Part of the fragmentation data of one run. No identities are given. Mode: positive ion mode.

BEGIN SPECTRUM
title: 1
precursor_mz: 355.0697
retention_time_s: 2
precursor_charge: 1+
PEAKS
73.0464  0.099
77.9354  0.033
91.0567  1.000
91.9612  0.034
114.0726  0.101
115.9203  0.044
119.0221  0.035
127.1016  0.038
131.0796  0.035
137.8956  0.036
152.0813  0.038
227.1575  0.037
236.8810  0.035
266.9988  0.044
268.9775  0.297
285.0082  0.902
286.9872  0.232
303.0189  0.529
304.9973  0.064
355.0685  0.871
END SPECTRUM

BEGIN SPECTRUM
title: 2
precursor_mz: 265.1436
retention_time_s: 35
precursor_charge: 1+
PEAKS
80.9473  0.085
114.0368  0.064
135.0787  0.087
142.9472  0.211
144.9520  0.252
164.9173  0.290
164.9298  0.907
166.9149  1.000
166.9340  0.981
187.0737  0.072
191.1059  0.116
205.0854  0.209
205.1207  0.115
207.0339  0.143
209.1159  0.090
219.0997  0.113
219.1359  0.109
223.0933  0.080
229.1209  0.091
246.8991  0.141
247.0941  0.185
247.1301  0.197
END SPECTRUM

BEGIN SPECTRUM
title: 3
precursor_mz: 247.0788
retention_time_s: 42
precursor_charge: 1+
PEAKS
115.0360  0.022
155.0311  0.008
166.9836  0.011
173.0946  0.005
187.0750  0.005
187.1106  0.011
201.0902  0.006
201.1269  0.005
205.1211  0.005
229.0961  0.007
229.1205  0.009
232.9345  0.029
247.0780  1.000
END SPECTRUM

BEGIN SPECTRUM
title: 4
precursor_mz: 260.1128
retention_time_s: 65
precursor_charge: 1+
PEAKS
130.0877  0.008
150.0558  0.011
152.0700  0.074
154.0855  0.038
160.0963  0.066
164.0717  0.010
168.0665  0.008
180.0648  0.025
182.0806  0.060
184.0973  0.013
186.0761  0.032
196.0971  0.012
200.0914  0.052
210.0749  0.026
212.0905  0.041
214.1067  0.251
224.0910  0.063
232.0968  0.013
242.1015  0.050
245.0884  0.019
260.1100  1.000
END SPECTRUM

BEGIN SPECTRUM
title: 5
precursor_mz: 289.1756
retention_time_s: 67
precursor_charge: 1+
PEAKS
70.0647  0.972
72.0803  0.046
169.1331  0.530
174.1117  0.065
192.1226  0.345
197.1276  0.127
202.1065  0.074
229.1222  0.041
230.1008  0.048
271.0742  0.041
271.1122  0.060
271.1338  0.032
271.1656  0.247
289.1783  1.000
END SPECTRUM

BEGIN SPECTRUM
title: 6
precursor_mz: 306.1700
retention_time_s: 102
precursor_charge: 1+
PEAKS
185.1366  0.045
202.0865  0.036
218.0816  0.042
245.1292  0.086
246.1119  0.035
247.1070  0.054
261.0892  0.108
261.1233  0.169
262.1067  0.056
263.1031  0.048
263.1387  0.121
271.1064  0.040
279.0999  0.082
279.1312  0.091
289.0823  0.155
289.1175  1.000
289.1535  0.085
290.1024  0.073
END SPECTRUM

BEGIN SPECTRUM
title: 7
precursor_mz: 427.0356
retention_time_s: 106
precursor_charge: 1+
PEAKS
203.0778  0.027
213.0867  0.029
226.0714  0.021
237.0867  0.025
241.1171  0.029
244.0807  0.032
253.1169  0.032
257.0753  0.035
269.1123  0.698
271.1279  0.274
283.1273  0.022
285.1067  0.035
299.1231  0.129
300.1307  0.055
363.1136  0.029
391.1128  0.039
409.1206  0.065
427.0350  1.000
END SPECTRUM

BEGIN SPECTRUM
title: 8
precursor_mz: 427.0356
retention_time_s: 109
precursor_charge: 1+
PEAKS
213.0877  0.046
239.1031  0.044
243.0977  0.024
244.0817  0.061
257.0780  0.033
269.1119  0.713
271.1281  0.283
285.1091  0.068
299.1232  0.113
300.1315  0.040
335.1225  0.043
345.1071  0.034
354.7984  0.024
363.1173  0.055
364.1015  0.038
381.1255  0.064
391.1093  0.070
392.0968  0.029
392.6613  0.022
409.1209  0.145
409.1618  0.050
427.0353  1.000
END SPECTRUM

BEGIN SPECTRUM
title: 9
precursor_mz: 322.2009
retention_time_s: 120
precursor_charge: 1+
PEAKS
202.1439  0.007
208.0472  0.007
276.0838  0.010
276.1208  0.007
277.1178  0.008
304.0817  0.013
304.1201  0.021
304.1625  0.006
305.1134  0.010
322.2006  1.000
END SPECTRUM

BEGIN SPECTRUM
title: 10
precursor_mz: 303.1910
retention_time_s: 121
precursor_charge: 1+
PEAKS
70.0647  1.000
86.0959  0.129
103.0383  0.030
183.1485  0.653
188.1280  0.060
206.1379  0.451
211.1074  0.078
211.1434  0.126
216.1221  0.115
257.0940  0.055
285.0881  0.032
285.1223  0.040
285.1799  0.281
303.1944  0.764
END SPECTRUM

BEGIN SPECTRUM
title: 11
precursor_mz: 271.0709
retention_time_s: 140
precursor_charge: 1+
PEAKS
145.1339  0.014
197.0436  0.008
197.0939  0.008
197.1330  0.006
199.1098  0.005
211.0268  0.050
211.0745  0.007
211.1098  0.006
215.0695  0.006
225.0910  0.012
225.1233  0.011
226.1059  0.005
229.1194  0.005
243.0630  0.006
243.0988  0.006
243.1112  0.009
243.1366  0.006
253.0883  0.008
253.1205  0.014
253.1562  0.005
271.0708  1.000
END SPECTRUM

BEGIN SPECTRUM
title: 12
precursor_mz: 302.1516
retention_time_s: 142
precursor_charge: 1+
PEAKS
228.1218  0.008
242.1364  0.006
256.0973  0.007
266.0990  0.005
274.1066  0.009
284.1084  0.008
284.1843  0.007
302.1484  1.000
END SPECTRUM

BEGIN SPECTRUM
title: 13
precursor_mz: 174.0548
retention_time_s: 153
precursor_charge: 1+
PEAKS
146.0596  0.458
174.0550  1.000
END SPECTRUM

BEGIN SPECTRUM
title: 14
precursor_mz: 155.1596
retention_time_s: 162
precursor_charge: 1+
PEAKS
91.0537  0.164
92.0600  0.271
121.0976  0.759
155.1586  1.000
END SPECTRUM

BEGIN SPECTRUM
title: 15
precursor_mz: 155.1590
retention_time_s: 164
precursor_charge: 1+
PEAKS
91.0538  0.155
92.0600  0.271
121.0976  0.730
155.1586  1.000
END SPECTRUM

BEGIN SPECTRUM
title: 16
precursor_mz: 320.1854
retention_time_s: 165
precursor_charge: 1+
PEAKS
173.0919  0.009
230.1553  0.007
246.1139  0.007
256.0958  0.008
258.1486  0.008
260.0886  0.007
261.9743  0.011
274.1091  0.020
274.1453  0.007
275.1413  0.005
276.1609  0.007
292.1145  0.013
302.1009  0.028
302.1419  0.031
302.1770  0.006
303.1346  0.008
320.1864  1.000
END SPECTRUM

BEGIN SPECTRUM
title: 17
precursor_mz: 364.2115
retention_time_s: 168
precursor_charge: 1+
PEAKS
305.1127  0.007
318.0985  0.005
318.1369  0.009
319.1281  0.006
328.1158  0.006
332.1835  0.006
346.0915  0.005
346.1349  0.022
346.1666  0.010
346.2020  0.011
347.1224  0.007
347.1606  0.007
364.2113  1.000
END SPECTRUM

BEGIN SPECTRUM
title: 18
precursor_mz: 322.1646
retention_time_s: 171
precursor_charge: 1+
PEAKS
248.0907  0.006
258.1109  0.008
262.1094  0.007
272.1105  0.007
276.0851  0.006
276.1209  0.018
278.1585  0.006
286.1057  0.006
290.0975  0.006
294.1363  0.006
303.1330  0.009
304.0822  0.017
304.1203  0.019
304.1567  0.010
305.1156  0.006
322.1656  1.000
END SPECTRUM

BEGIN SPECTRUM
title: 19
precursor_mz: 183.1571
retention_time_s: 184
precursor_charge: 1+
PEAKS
165.1461  1.000
183.1570  0.079
END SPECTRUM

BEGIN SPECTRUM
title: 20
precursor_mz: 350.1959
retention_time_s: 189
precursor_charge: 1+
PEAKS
122.0959  0.017
252.1953  0.025
276.1231  0.007
286.1067  0.008
290.1027  0.014
290.1397  0.006
304.1185  0.021
304.1564  0.007
314.1094  0.006
314.1396  0.006
314.1756  0.006
317.1483  0.006
318.1455  0.007
322.1288  0.005
332.1157  0.033
332.1511  0.031
332.1858  0.049
333.1451  0.011
350.1955  1.000
END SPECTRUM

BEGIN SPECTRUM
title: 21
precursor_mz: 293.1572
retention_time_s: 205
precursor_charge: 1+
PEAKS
105.0331  0.034
171.1203  0.880
172.1237  0.066
275.1464  0.052
293.1566  1.000
END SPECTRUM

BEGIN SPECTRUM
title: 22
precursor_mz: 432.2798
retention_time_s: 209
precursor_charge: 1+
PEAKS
414.1982  1.000
END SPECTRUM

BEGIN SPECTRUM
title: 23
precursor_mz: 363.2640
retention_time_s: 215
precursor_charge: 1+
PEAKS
363.2006  0.260
363.2631  1.000
END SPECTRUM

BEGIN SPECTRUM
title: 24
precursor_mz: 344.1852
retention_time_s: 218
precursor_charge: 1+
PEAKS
148.1115  0.221
149.1147  0.015
158.0721  0.068
159.0801  0.029
160.0883  0.014
200.9725  0.017
204.0774  0.049
216.9676  0.010
238.9883  0.017
266.9827  0.007
284.9935  0.099
285.9966  0.011
344.1845  1.000
END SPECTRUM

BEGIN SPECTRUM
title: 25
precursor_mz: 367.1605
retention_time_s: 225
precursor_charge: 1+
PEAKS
112.0752  0.036
270.0742  0.031
307.1266  0.041
308.1855  0.060
317.1153  0.044
321.1400  0.049
322.1389  1.000
335.1220  0.078
335.1597  0.031
349.1369  0.183
349.1742  0.058
367.1615  0.463
END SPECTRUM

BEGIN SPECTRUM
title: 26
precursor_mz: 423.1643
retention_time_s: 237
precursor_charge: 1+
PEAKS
271.1311  0.044
299.1268  0.048
313.1419  0.055
331.1224  0.054
341.1367  0.046
345.1369  0.054
349.1358  0.068
359.1152  0.068
359.1580  0.072
361.1253  0.045
361.1650  0.047
363.1515  0.107
373.1348  0.044
377.1292  0.055
377.1725  0.061
379.1324  0.060
387.1503  0.067
391.1511  0.099
405.0665  0.045
405.1154  0.071
405.1611  0.228
423.1659  1.000
END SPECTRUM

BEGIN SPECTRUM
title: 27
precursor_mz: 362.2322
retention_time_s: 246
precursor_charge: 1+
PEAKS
242.0806  0.016
270.1152  0.010
284.1280  0.010
298.1078  0.010
298.1440  0.015
302.1042  0.020
302.1406  0.023
316.1177  0.016
316.1543  0.027
317.1443  0.011
318.2043  0.011
326.1419  0.014
330.0983  0.010
330.1376  0.021
334.1279  0.014
334.1650  0.009
344.1126  0.030
344.1498  0.072
344.1851  0.036
344.2206  0.019
345.1397  0.011
362.2307  1.000
END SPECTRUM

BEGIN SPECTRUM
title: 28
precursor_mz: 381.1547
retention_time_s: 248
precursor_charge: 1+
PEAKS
201.0914  0.225
215.1062  0.233
257.1154  0.328
261.1095  0.272
271.1330  0.300
275.1269  0.322
289.1159  0.230
299.1277  0.400
303.1208  0.338
307.1268  0.358
317.1405  0.467
319.1544  0.220
321.1421  0.467
325.0764  0.261
331.1290  0.238
335.1556  0.448
345.1356  0.407
348.1443  0.233
349.1394  0.909
363.1004  0.257
363.1469  1.000
363.1896  0.251
END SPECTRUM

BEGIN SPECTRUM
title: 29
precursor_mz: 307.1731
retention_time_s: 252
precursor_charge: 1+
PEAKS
185.1360  1.000
186.1393  0.082
307.1725  0.717
END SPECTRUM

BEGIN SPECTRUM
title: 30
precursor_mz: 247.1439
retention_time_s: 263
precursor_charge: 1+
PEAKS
147.0547  0.080
174.0906  0.052
174.1270  0.034
187.0744  0.028
187.1111  0.044
188.1060  0.033
200.0939  0.030
201.0888  0.029
201.1256  0.037
202.1218  0.920
204.1374  0.035
212.1063  0.092
218.1041  0.044
229.0968  0.037
229.1361  0.056
230.1166  0.425
247.1452  1.000
END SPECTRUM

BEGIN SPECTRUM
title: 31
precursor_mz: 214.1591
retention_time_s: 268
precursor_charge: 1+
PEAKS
211.0542  0.006
214.1584  1.000
END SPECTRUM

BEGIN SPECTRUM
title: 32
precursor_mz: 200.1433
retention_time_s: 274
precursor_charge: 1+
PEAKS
177.0696  0.008
200.1431  1.000
END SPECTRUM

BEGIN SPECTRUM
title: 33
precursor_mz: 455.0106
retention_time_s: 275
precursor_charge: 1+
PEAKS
127.0390  0.254
153.0552  0.274
220.9541  1.000
437.1400  0.174
END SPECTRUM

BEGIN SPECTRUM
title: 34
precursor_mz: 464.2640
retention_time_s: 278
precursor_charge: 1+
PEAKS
100.0752  0.048
101.0593  0.047
180.1025  0.061
234.1482  1.000
358.1847  0.566
372.2520  0.071
END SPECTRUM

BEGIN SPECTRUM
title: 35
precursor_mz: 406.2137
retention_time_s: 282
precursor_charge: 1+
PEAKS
119.0849  0.021
216.1379  0.037
232.1324  0.037
388.2039  0.639
406.2175  1.000
END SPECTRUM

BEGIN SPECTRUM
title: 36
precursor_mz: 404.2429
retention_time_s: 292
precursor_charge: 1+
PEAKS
344.2209  1.000
END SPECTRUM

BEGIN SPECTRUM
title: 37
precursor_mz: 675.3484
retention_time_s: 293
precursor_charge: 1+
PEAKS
176.1065  0.223
177.1106  0.028
206.1171  0.026
234.1115  0.021
601.3463  0.230
602.3496  0.088
603.3558  0.011
675.3465  1.000
END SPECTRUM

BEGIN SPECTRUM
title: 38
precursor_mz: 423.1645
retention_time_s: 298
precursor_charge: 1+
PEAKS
177.0915  0.036
271.1335  0.037
285.1476  0.037
299.1275  0.044
303.1209  0.041
313.1437  0.045
317.1388  0.041
327.1229  0.036
331.1177  0.034
331.1556  0.052
345.1297  0.050
359.1487  0.063
359.1878  0.035
361.1626  0.064
363.1431  0.060
377.1572  0.072
379.1363  0.036
387.1449  0.037
391.1413  0.066
405.1480  0.098
405.1937  0.044
423.1583  1.000
END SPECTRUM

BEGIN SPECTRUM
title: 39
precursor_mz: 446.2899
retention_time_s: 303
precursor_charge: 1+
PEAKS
102.0540  0.006
105.0687  0.008
119.0288  0.006
129.0540  0.065
137.0949  0.012
154.0851  0.005
210.9169  0.006
211.1314  0.006
236.1630  0.014
322.0310  0.005
338.7935  0.008
354.2411  0.014
372.1817  0.006
372.2498  0.035
386.1091  0.024
386.1539  0.006
400.1744  0.008
408.2696  0.010
414.1527  0.011
414.2986  0.020
428.1703  0.017
446.2851  1.000
END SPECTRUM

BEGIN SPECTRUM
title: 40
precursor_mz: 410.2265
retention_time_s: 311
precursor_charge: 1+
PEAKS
354.2419  0.046
392.2162  1.000
393.2191  0.125
410.2256  0.181
END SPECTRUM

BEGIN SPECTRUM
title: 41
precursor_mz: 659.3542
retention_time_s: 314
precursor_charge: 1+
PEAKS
176.1065  0.249
177.1107  0.033
206.1171  0.036
234.1119  0.036
585.3514  0.211
586.3549  0.095
587.3592  0.013
659.3516  1.000
END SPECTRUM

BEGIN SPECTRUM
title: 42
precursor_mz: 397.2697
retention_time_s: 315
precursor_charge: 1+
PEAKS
117.0546  0.014
121.0642  0.025
147.0803  0.014
164.0706  0.017
165.0912  0.014
187.1121  0.018
215.1087  0.022
255.1011  0.015
259.0969  0.014
273.1480  0.014
279.2425  0.213
297.2531  0.297
315.1592  0.016
316.0576  0.014
317.0650  0.278
351.1635  0.025
351.1985  0.022
361.1662  0.017
365.1162  0.020
379.1870  0.020
379.2593  0.092
397.2686  1.000
END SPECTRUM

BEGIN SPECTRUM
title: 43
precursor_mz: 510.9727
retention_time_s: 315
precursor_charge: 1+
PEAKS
65.0915  0.174
70.9251  0.179
103.0377  0.183
127.0576  1.000
171.0469  0.463
177.1596  0.192
215.9201  0.203
225.1255  0.209
312.3121  0.178
362.1919  0.176
374.2655  0.217
375.2140  0.197
376.0820  0.200
417.7969  0.212
430.9611  0.185
473.9260  0.168
479.1389  0.204
484.4479  0.185
END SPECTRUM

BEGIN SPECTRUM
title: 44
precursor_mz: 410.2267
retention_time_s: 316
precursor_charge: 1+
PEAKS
133.1009  0.005
154.0857  0.008
164.1068  0.006
310.1743  0.006
372.2525  0.018
373.2551  0.008
410.2267  1.000
END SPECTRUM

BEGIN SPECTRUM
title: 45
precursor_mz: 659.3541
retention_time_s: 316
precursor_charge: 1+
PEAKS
165.8795  0.013
176.1063  0.186
206.1173  0.035
234.1119  0.045
400.7170  0.012
410.1895  0.013
410.2457  0.017
585.3508  0.226
659.3525  1.000
END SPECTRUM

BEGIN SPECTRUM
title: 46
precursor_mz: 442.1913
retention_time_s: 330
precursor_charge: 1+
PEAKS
388.2028  0.108
424.1794  1.000
424.2824  0.033
442.1878  0.252
END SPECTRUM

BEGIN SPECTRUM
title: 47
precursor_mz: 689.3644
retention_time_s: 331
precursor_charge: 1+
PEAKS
176.1065  0.410
177.1113  0.045
206.1172  0.044
222.9725  0.024
234.1118  0.044
293.1497  0.014
601.3467  0.374
602.3502  0.138
689.3628  1.000
END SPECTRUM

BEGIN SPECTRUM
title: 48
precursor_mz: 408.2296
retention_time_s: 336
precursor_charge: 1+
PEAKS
407.0756  0.052
407.9967  0.156
408.2281  1.000
END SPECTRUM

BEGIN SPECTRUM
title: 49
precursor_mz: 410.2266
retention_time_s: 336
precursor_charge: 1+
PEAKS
129.0274  0.005
154.0857  0.016
164.1066  0.005
236.1641  0.009
310.1729  0.008
372.2520  0.008
410.2264  1.000
END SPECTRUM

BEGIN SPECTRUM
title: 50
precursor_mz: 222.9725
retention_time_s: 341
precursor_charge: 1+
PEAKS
95.0599  0.021
96.0677  0.230
222.9720  1.000
END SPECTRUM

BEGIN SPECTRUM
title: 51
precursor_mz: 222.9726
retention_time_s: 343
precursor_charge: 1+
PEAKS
95.0600  0.021
96.0677  0.229
222.9722  1.000
END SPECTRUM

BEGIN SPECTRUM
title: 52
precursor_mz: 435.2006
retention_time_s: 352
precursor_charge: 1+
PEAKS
163.0750  0.043
297.1476  0.043
315.1591  0.037
329.1402  0.041
329.1726  0.041
339.1585  0.038
343.1535  0.049
343.1904  0.046
353.1369  0.036
357.1702  0.053
361.1616  0.041
371.1846  0.060
373.1597  0.042
375.1443  0.056
389.2011  0.040
391.1700  0.060
399.1772  0.046
403.1331  0.070
403.1754  0.039
417.1415  0.056
417.1919  0.088
435.2048  1.000
END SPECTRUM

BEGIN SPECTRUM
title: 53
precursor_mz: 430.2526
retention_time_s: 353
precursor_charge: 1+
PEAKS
252.1586  0.010
290.1324  0.010
392.2785  0.044
393.2816  0.031
430.2524  1.000
END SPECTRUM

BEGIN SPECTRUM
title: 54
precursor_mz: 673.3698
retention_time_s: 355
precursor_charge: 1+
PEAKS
156.1010  0.033
176.1065  0.357
177.1146  0.038
206.1169  0.048
234.1116  0.057
330.2222  0.015
430.2586  0.017
585.3513  0.329
586.3538  0.036
673.3685  1.000
END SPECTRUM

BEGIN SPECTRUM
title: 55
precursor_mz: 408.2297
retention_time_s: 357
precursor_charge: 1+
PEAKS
127.0307  0.008
154.0861  0.026
164.1068  0.009
208.1331  0.007
236.1644  0.015
308.1776  0.008
372.2528  0.011
408.2296  1.000
END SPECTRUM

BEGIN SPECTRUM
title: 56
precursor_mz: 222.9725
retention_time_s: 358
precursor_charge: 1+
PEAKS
95.0599  0.022
96.0677  0.217
217.0645  0.011
222.9721  1.000
END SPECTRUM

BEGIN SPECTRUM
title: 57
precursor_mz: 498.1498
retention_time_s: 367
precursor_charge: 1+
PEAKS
218.1897  0.044
229.1817  0.109
270.2206  0.042
271.2286  1.000
272.2325  0.183
303.2183  0.132
329.1974  0.086
342.2053  0.034
371.2440  0.072
498.1469  0.045
END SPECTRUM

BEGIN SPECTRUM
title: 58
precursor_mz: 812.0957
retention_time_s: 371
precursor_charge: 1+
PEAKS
60.0711  0.051
96.0807  0.112
127.0387  0.040
145.0493  0.038
204.1391  0.083
240.1154  0.040
258.1247  0.409
260.1230  0.084
284.0663  0.039
302.0752  0.133
304.0746  0.069
332.0557  0.035
372.1479  1.000
374.1445  0.402
429.9908  0.053
439.4230  0.039
482.6733  0.034
485.1238  0.034
503.2527  0.036
574.0264  0.147
592.0338  0.199
812.0931  0.147
END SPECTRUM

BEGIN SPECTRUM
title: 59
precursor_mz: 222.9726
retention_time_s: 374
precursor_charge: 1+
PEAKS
95.0599  0.024
96.0677  0.221
203.0486  0.009
205.1216  0.008
217.0642  0.018
222.9721  1.000
END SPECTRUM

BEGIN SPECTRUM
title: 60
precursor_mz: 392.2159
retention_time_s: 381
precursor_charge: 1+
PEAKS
354.2425  0.010
355.2450  0.011
392.2159  1.000
END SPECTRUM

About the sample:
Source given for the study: environmental samples
MS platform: LTQ Orbitrap Elite
Study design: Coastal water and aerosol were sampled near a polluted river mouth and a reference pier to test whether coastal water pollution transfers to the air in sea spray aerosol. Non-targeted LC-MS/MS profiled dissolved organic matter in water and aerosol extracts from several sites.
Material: seawater or river water
Extract: PPL solid-phase extraction
Latitude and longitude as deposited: 32.87 N, 117.26 W
Method: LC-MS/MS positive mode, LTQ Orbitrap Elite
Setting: pier ocean water
Project: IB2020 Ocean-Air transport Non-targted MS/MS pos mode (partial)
